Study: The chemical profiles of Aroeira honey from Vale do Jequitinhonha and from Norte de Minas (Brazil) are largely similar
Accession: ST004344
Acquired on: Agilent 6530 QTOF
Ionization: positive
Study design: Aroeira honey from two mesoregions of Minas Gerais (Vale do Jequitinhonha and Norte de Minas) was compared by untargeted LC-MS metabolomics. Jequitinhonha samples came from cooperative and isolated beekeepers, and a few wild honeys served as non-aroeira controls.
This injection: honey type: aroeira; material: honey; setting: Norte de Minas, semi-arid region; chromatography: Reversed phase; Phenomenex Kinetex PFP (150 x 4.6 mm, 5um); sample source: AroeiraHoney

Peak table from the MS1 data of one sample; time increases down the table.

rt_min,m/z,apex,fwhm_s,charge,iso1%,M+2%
5.90,339.156,1.7e3,4,-,-,-
5.90,109.944,1.7e3,3,-,-,-
5.90,353.304,1.4e3,11,-,-,-
5.90,235.164,1.0e3,7,-,-,-
5.90,105.034,1.0e3,14,-,-,-
5.91,121.029,2.8e3,3,-,-,-
5.91,109.102,1.4e3,6,-,-,-
5.92,160.077,2.9e3,5,-,-,-
5.92,329.173,2.2e3,14,-,-,-
5.92,543.182,1.4e3,5,-,-,-
5.92,255.270,1.1e3,7,-,-,-
5.92,135.080,1.0e3,8,-,-,-
5.92,160.076,3.7e3,7,-,-,-
5.92,315.158,2.2e3,7,-,-,-
5.92,279.161,1.6e3,3,-,-,-
5.93,273.185,1.3e3,20,-,-,-
5.93,943.994,1.2e3,9,-,-,-
5.93,140.986,1.1e3,10,-,-,-
5.94,383.146,1.8e3,5,-,-,-
5.94,123.045,1.4e3,5,-,-,-
5.94,325.271,1.2e3,8,-,-,-
5.95,165.053,1.5e3,7,-,-,-
5.95,351.119,1.3e3,4,-,-,-
5.95,250.086,1.1e3,10,-,-,-
5.96,297.240,2.4e3,7,-,-,-
5.96,165.055,1.3e3,6,-,-,-
5.96,441.801,1.2e3,22,-,-,-
5.96,127.073,1.1e3,10,-,-,-
5.97,224.129,3.4e3,4,-,-,-
5.97,176.092,3.4e3,24,-,-,-
5.97,244.945,1.5e3,4,-,-,-
5.97,392.288,1.1e3,14,-,-,-
5.97,272.148,1.0e3,21,-,-,-
5.98,135.044,1.6e3,28,-,-,-
5.99,214.144,3.0e3,30,-,-,-
6.00,279.159,1.7e3,25,-,-,-
6.00,130.123,1.6e3,10,-,-,-
6.00,126.968,1.5e3,16,-,-,-
6.00,248.150,1.1e3,4,-,-,-
6.01,414.270,1.8e3,24,-,-,-
6.01,120.907,1.0e3,19,-,-,-
6.02,304.173,1.6e3,5,-,-,-
6.03,190.143,2.4e3,4,-,-,-
6.03,138.964,1.7e3,35,-,-,-
6.03,119.050,1.1e3,5,-,-,-
6.04,109.944,1.8e3,2,-,-,-
6.05,122.096,2.4e3,5,-,-,-
6.05,353.307,1.2e3,6,-,-,-
6.05,216.125,1.1e3,5,-,-,-
6.06,107.069,1.1e3,5,-,-,-
6.07,158.154,1.2e3,6,-,-,-
6.07,419.312,1.1e3,6,-,-,-
6.08,393.298,2.1e3,32,-,-,-
6.08,122.054,1.1e3,18,-,-,-
6.08,206.116,1.4e3,4,-,-,-
6.08,105.035,1.0e3,7,-,-,-
6.09,279.162,1.5e3,4,-,-,-
6.10,100.933,2.0e3,16,-,-,-
6.11,111.044,1.4e3,12,-,-,-
6.11,308.113,1.2e3,6,-,-,-
6.13,152.979,1.3e3,4,-,-,-
6.13,162.131,1.2e3,5,-,-,-
6.14,240.941,2.2e3,4,-,-,-
6.14,180.101,1.6e3,5,-,-,-
6.14,144.102,1.1e3,19,-,-,-
6.14,219.047,1.1e3,5,-,-,-
6.15,136.064,1.6e3,4,-,-,-
6.15,130.028,1.0e3,5,-,-,-
6.16,137.964,1.4e3,37,-,-,-
6.16,274.169,1.3e3,3,-,-,-
6.16,185.041,1.1e3,4,-,-,-
6.17,490.192,2.0e3,4,-,-,-
6.17,178.124,1.4e3,15,-,-,-
6.17,150.078,1.0e3,3,-,-,-
6.19,437.163,1.5e3,4,-,-,-
6.19,129.102,1.4e3,16,-,-,-
6.19,194.118,3.0e3,28,-,-,-
6.19,179.070,1.1e3,14,-,-,-
6.19,216.122,1.1e3,5,-,-,-
6.20,173.071,2.4e3,6,-,-,-
6.20,352.197,1.5e3,4,-,-,-
6.21,107.050,1.2e3,10,-,-,-
6.22,413.223,1.5e3,30,-,-,-
6.22,394.207,1.5e3,8,-,-,-
6.22,441.297,1.1e3,9,-,-,-
6.22,204.056,1.0e3,7,-,-,-
6.23,393.296,2.1e3,4,-,-,-
6.23,152.982,1.6e3,26,-,-,-
6.23,166.086,1.3e3,4,-,-,-
6.23,274.108,1.1e3,5,-,-,-
6.23,174.091,1.1e3,5,-,-,-
6.24,351.120,3.2e3,4,-,-,-
6.24,353.303,1.4e3,20,-,-,-
6.24,134.944,1.3e3,7,-,-,-
6.24,350.121,3.7e3,6,-,-,-
6.24,246.114,2.5e3,5,-,-,-
6.24,220.098,1.8e3,5,-,-,-
6.24,414.267,1.8e3,4,-,-,-
6.24,120.083,1.6e3,10,-,-,-
6.24,170.997,1.6e3,16,-,-,-
